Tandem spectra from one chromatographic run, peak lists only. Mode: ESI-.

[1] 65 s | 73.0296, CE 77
mz,intensity
73.030,100
49.052,1

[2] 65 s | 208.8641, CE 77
mz,intensity
208.864,100
114.927,17
96.961,5

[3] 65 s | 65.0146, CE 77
mz,intensity
65.015,100
50.127,2

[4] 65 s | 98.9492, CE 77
mz,intensity
98.949,100
82.954,16
82.879,1
41.999,2

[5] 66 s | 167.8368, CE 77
mz,intensity
167.837,12
163.056,8
132.868,100
77.103,6
63.034,7

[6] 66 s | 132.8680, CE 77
mz,intensity
132.868,100
97.932,3
84.969,3

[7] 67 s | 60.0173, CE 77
mz,intensity
60.017,100
59.986,1

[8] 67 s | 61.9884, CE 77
mz,intensity
61.988,100
45.994,8

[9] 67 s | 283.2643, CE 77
mz,intensity
283.264,100
238.925,3

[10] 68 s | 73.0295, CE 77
mz,intensity
73.030,100

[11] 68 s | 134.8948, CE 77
mz,intensity
134.895,100
107.048,1
99.926,13

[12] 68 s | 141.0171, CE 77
mz,intensity
59.014,100

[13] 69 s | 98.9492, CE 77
mz,intensity
98.949,100
82.954,19
66.658,3
59.062,3
54.399,3
51.451,3

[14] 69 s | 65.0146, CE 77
mz,intensity
65.015,100
64.007,2

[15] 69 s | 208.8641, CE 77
mz,intensity
208.865,100
114.927,13
83.005,10
46.920,9

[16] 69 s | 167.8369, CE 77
mz,intensity
167.837,17
132.868,100

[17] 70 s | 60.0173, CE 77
mz,intensity
60.017,100
59.985,1

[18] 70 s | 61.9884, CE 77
mz,intensity
61.988,100
45.994,7

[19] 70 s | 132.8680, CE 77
mz,intensity
132.868,100
106.041,8
91.031,3
65.015,15

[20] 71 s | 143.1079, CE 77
mz,intensity
143.108,100

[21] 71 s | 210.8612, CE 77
mz,intensity
210.861,100
190.958,7
167.144,8
166.738,8
149.345,8
71.141,7
61.373,9
47.855,8

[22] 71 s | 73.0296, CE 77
mz,intensity
73.030,100

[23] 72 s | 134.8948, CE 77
mz,intensity
134.895,100
131.094,1
99.926,16
49.068,1

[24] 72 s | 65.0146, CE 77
mz,intensity
65.015,100
64.007,3

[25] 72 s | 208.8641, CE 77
mz,intensity
208.864,100
202.157,9
96.961,10

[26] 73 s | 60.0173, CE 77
mz,intensity
60.017,100
59.985,1

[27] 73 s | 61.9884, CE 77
mz,intensity
61.988,100
45.994,8

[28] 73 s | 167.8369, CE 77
mz,intensity
167.836,13
132.868,100
77.695,3
41.440,3

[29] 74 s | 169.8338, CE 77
mz,intensity
169.835,14
134.866,100
132.868,36

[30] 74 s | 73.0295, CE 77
mz,intensity
73.030,100

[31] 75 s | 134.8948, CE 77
mz,intensity
134.895,100
99.926,10
57.917,4

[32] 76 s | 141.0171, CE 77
mz,intensity
141.020,3
59.014,100

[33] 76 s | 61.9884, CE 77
mz,intensity
61.988,100
45.994,7

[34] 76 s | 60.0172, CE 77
mz,intensity
60.017,100
59.985,1

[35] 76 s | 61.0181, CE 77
mz,intensity
61.018,100
60.993,1

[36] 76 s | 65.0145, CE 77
mz,intensity
65.015,100
64.007,3

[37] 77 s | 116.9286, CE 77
mz,intensity
116.929,100
99.926,36
90.010,3

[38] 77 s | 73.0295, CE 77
mz,intensity
73.030,100
72.993,2

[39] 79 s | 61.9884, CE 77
mz,intensity
61.988,100
45.994,7

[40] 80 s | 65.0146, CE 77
mz,intensity
65.015,100
64.007,2

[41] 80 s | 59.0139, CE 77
mz,intensity
59.014,100

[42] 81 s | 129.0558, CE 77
mz,intensity
129.056,100
71.962,16

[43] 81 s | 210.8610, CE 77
mz,intensity
210.861,100
169.052,4
157.052,5
145.052,5
114.926,8
79.957,5
66.010,4

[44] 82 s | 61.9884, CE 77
mz,intensity
61.988,100
45.994,8

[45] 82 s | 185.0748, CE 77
mz,intensity
185.076,7
106.981,4
80.965,9
79.957,100

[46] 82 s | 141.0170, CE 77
mz,intensity
114.010,6
59.014,100

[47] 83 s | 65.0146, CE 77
mz,intensity
65.015,100
64.007,3

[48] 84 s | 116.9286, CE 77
mz,intensity
116.928,100
99.926,37
90.010,7

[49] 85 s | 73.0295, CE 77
mz,intensity
73.030,100
66.957,1

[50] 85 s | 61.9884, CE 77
mz,intensity
61.988,100
45.993,8

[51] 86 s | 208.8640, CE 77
mz,intensity
208.864,100
152.085,5
115.015,3
114.927,12
96.960,5
81.953,3
80.965,4
79.957,7
78.045,3

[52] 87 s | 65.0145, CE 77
mz,intensity
65.015,100
64.007,3

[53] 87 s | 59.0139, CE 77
mz,intensity
59.014,100
57.244,90

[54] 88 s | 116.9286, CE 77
mz,intensity
116.928,100
99.926,35
90.010,8

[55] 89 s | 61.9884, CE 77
mz,intensity
61.988,100
45.994,8

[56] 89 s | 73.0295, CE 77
mz,intensity
73.030,100
56.041,1

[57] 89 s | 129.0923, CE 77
mz,intensity
129.133,1
129.092,100
129.056,5

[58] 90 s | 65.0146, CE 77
mz,intensity
65.015,100
64.007,4

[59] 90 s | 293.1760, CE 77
mz,intensity
293.178,22
249.186,3
236.106,68
221.155,100
220.147,46
192.116,7
96.960,5
79.957,13
71.014,6

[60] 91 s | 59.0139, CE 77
mz,intensity
59.014,100
49.613,34

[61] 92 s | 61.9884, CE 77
mz,intensity
61.988,100
45.994,8

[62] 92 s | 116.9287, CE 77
mz,intensity
116.928,100
99.926,37
90.010,9

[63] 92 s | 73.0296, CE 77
mz,intensity
73.030,100
72.993,2

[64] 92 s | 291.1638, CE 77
mz,intensity
291.164,73
80.965,6
79.957,100

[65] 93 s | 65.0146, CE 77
mz,intensity
65.015,100
64.007,4

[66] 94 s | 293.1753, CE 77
mz,intensity
293.180,100
236.106,20
221.155,28
220.147,12
96.960,3
80.965,12
79.957,67

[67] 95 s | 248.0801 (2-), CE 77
mz,intensity
248.080,100
233.057,2
191.010,3
184.991,5
184.505,7
184.002,58
177.498,2
176.994,17
170.490,2
170.005,5
169.986,5
80.965,2
79.957,30

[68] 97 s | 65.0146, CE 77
mz,intensity
65.015,100
64.007,3

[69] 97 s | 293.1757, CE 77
mz,intensity
293.178,7
236.105,60
221.155,100
220.147,46
193.161,4
192.115,6
79.958,4
71.014,4

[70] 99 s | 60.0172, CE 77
mz,intensity
60.017,100
59.985,1
59.014,1

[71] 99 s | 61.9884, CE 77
mz,intensity
61.988,100
45.994,7

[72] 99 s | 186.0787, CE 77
mz,intensity
186.080,55
127.985,38
125.097,63
122.033,45
121.052,93
79.958,100
64.916,39

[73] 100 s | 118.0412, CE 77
mz,intensity
118.041,100
91.030,46
77.015,33
65.015,20
64.019,36
58.903,18

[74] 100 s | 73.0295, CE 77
mz,intensity
73.030,100

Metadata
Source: Escherichia coli
Mass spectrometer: Thermo Orbitrap Exploris 240
Preparation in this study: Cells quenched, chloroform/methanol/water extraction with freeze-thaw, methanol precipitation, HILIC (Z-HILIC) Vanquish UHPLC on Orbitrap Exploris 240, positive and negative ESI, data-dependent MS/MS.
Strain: clinical isolate
Treatment: untreated growth control
Time: 0 h
Material: bacterial cell pellet
Data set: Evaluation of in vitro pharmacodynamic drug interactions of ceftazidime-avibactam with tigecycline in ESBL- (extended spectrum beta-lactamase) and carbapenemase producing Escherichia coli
